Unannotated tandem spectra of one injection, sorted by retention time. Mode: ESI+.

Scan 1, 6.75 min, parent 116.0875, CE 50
[70.065,100]

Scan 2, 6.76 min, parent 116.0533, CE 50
[70.065,100]

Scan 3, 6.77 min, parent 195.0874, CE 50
[122.071,100]
[110.071,99]
[82.052,67]
[195.090,50]
[167.094,38]
[150.066,19]
[178.061,18]
[70.065,15]
[95.060,14]
[166.061,11]
[81.044,10]
[123.056,9]
[46.928,8]
[79.994,8]

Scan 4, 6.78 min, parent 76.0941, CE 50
[59.068,100]
[76.094,77]
[60.067,13]
[58.065,6]
[61.140,3]
[42.968,2]

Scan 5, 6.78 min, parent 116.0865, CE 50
[70.065,100]

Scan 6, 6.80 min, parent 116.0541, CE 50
[70.065,100]

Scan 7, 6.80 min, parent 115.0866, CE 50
[70.065,100]

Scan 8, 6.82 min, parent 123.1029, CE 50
[76.094,100]
[59.068,18]
[57.053,8]
[105.074,7]
[74.079,7]
[78.933,6]

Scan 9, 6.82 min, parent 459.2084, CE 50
[70.065,100]
[136.075,98]
[120.080,75]
[259.061,49]
[86.097,47]
[200.207,37]
[380.966,37]
[121.083,36]
[268.854,35]

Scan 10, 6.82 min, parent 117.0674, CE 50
[71.068,100]
[70.065,29]

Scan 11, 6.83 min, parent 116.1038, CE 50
[70.065,100]

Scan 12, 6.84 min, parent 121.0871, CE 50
[74.078,100]
[121.087,20]

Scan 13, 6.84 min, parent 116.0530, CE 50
[70.065,100]

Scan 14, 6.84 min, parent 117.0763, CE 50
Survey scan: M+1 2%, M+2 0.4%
[71.068,100]
[70.065,28]
[117.074,26]

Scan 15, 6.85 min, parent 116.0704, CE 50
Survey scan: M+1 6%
[70.065,100]
[116.071,23]

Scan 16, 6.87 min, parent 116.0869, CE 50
[70.065,100]

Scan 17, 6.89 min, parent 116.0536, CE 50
[70.065,100]

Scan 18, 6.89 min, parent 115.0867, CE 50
[70.065,100]

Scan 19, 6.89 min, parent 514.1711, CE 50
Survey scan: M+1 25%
[70.065,100]
[194.049,45]
[86.096,35]
[484.197,33]
[482.719,32]
[66.894,29]

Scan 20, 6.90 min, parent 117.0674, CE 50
[71.068,100]
[70.065,29]

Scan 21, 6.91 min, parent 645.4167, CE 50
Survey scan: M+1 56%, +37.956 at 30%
[286.215,100]
[70.065,61]
[173.128,54]
[86.097,46]
[314.273,45]
[125.864,37]
[84.081,36]
[471.904,36]

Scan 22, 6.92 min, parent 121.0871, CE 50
[74.078,100]
[121.087,21]

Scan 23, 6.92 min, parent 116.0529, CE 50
[70.065,100]

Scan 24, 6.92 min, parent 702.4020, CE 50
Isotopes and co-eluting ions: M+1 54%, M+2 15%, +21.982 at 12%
[187.108,100]
[244.130,41]
[188.112,34]
[86.097,29]
[602.053,20]
[127.087,20]
[245.133,18]
[343.103,17]
[341.102,16]
[123.931,16]

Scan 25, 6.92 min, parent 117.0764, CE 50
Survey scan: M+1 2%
[71.068,100]
[70.065,28]
[117.074,27]

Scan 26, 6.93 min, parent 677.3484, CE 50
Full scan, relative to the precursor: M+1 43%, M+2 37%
[318.145,100]
[221.091,61]
[546.536,44]
[546.659,42]
[201.900,41]
[315.324,40]

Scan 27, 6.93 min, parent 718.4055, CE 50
[86.096,100]
[183.149,40]
[185.165,38]
[184.153,16]
[213.160,15]
[211.144,13]
[261.150,9]
[177.045,8]

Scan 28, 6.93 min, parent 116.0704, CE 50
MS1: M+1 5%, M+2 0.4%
[70.065,100]
[116.070,24]

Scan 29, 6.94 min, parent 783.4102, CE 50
[136.076,100]
[86.096,82]
[91.055,21]
[417.456,20]

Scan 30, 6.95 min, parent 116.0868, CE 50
[70.065,100]

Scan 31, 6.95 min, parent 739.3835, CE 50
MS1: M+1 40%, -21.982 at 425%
[380.179,100]
[382.196,39]
[170.043,28]
[381.183,14]
[152.032,14]
[491.981,7]
[377.792,7]
[234.208,6]
[100.959,6]

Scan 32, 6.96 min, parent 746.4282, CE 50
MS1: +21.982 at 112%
[228.418,100]
[187.107,16]
[86.097,16]
[201.492,12]
[373.519,11]
[128.647,9]

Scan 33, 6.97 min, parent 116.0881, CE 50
[70.065,100]

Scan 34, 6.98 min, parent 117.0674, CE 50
[71.068,100]
[70.065,29]

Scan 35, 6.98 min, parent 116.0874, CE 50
[70.065,100]

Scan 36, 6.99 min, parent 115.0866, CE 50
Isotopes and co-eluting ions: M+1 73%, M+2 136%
[70.065,100]

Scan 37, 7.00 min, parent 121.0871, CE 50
[74.078,100]
[121.087,18]
[104.057,3]

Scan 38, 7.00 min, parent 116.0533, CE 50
[70.065,100]

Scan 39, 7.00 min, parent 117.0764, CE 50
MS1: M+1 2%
[71.068,100]
[70.065,29]
[117.074,26]

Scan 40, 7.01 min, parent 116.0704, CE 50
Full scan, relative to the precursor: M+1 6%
[70.065,100]
[116.070,23]

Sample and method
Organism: Escherichia coli
MS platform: Thermo Orbitrap Exploris 240
Strain: clinical isolate
Time: 2 h
Material: culture supernatant
Treatment: untreated growth control
This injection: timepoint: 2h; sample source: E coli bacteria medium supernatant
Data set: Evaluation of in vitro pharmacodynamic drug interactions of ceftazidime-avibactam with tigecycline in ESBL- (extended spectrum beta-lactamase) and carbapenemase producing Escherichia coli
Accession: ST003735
